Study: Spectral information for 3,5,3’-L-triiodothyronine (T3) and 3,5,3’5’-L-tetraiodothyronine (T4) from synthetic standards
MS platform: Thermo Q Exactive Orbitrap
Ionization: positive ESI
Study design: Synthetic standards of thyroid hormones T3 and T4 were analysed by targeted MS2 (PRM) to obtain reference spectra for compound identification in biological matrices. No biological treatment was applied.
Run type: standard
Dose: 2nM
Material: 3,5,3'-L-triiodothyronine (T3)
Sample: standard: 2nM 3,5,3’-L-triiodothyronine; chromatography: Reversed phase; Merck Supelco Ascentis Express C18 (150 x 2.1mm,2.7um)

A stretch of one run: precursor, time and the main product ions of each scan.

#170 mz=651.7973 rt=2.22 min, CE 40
```text
152.995 88
161.927 96
248.782 81
445.692 92
535.332 93
553.182 100
```

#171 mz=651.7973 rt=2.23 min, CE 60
```text
63.964 77
180.829 98
205.141 95
392.207 100
404.920 98
```

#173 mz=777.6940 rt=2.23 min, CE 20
```text
54.044 74
201.238 92
203.129 100
243.025 93
342.214 92
568.954 92
```

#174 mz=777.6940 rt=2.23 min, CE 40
```text
82.016 65
137.140 84
176.811 100
312.749 89
```

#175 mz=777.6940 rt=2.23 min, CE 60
```text
64.077 69
104.123 85
175.863 77
264.804 76
478.410 86
491.953 100
755.682 97
```

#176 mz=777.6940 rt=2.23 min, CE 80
```text
194.221 72
226.196 77
287.836 77
419.778 90
446.440 80
476.320 84
661.902 100
```

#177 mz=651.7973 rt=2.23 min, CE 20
```text
55.831 46
55.834 54
58.022 51
75.740 60
82.473 54
88.844 50
91.646 100
251.184 69
513.293 65
```

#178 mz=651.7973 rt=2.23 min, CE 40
```text
61.067 79
120.973 86
340.342 90
341.169 92
424.092 100
426.947 95
```

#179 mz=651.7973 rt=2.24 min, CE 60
```text
88.669 80
91.644 82
125.453 83
146.410 78
158.445 100
474.257 95
```

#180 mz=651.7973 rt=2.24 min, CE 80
```text
61.911 59
87.899 77
210.993 100
279.093 84
```

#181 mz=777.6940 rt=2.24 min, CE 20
```text
66.880 67
296.872 72
296.905 81
485.774 100
513.911 80
568.496 90
578.146 86
```

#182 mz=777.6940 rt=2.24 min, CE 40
```text
91.647 91
93.226 100
142.109 70
146.355 75
170.964 71
173.817 84
195.351 73
```

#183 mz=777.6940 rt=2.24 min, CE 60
```text
199.094 73
300.944 75
466.536 73
711.807 100
```

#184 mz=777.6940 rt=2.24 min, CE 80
```text
54.379 69
56.625 56
61.393 63
64.202 62
65.167 64
85.180 75
90.833 60
91.645 100
117.022 70
135.721 67
152.395 73
165.963 67
358.915 76
```

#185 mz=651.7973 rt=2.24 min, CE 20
```text
171.990 86
282.273 78
530.026 83
623.224 100
```

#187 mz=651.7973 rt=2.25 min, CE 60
```text
50.031 72
51.365 66
116.098 94
166.331 84
362.638 100
575.061 98
```

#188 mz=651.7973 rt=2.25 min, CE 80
```text
58.511 60
76.190 72
91.647 100
107.124 57
114.308 59
120.061 59
186.448 61
215.280 65
279.586 62
496.626 70
532.291 65
```

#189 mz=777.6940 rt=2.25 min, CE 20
```text
54.874 74
55.465 70
70.577 83
91.644 92
283.493 97
337.541 100
569.091 99
```

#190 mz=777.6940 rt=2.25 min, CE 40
```text
58.767 54
91.643 100
358.611 65
365.730 68
```

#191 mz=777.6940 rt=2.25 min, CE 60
```text
66.190 74
91.644 100
94.681 74
95.556 80
104.659 66
158.308 68
176.228 77
289.442 86
```

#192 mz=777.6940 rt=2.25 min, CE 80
```text
55.741 56
60.276 64
62.598 53
64.559 69
91.645 100
116.291 77
125.449 71
129.899 78
148.343 66
250.258 74
346.600 76
```

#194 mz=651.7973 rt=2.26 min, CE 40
```text
50.919 74
56.911 65
78.093 80
120.136 87
233.732 96
369.042 76
459.149 87
471.795 100
```

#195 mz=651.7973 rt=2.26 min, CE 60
```text
60.053 69
61.388 73
67.423 69
91.645 94
124.610 72
132.417 72
208.700 81
268.488 78
385.633 100
569.122 80
```

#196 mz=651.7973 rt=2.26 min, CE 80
```text
53.011 70
63.915 66
70.054 70
79.978 79
93.922 73
433.694 87
592.271 100
642.281 95
```

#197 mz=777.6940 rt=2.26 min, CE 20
```text
83.035 76
354.735 100
457.310 86
596.036 100
```

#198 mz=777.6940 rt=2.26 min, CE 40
```text
98.039 77
119.864 72
216.031 80
242.073 69
281.354 72
326.951 100
```

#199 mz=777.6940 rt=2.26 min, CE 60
```text
96.079 82
305.360 97
310.317 100
423.239 98
```

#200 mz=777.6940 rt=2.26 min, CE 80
```text
180.119 100
199.117 82
255.773 73
295.960 82
413.205 87
440.166 81
456.695 96
```

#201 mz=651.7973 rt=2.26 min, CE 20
```text
60.037 59
62.876 58
78.549 65
81.812 60
84.436 67
88.047 55
91.644 100
95.259 60
131.560 68
205.106 81
371.592 71
```

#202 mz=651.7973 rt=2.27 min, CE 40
```text
63.951 75
76.109 72
144.188 100
431.909 96
```
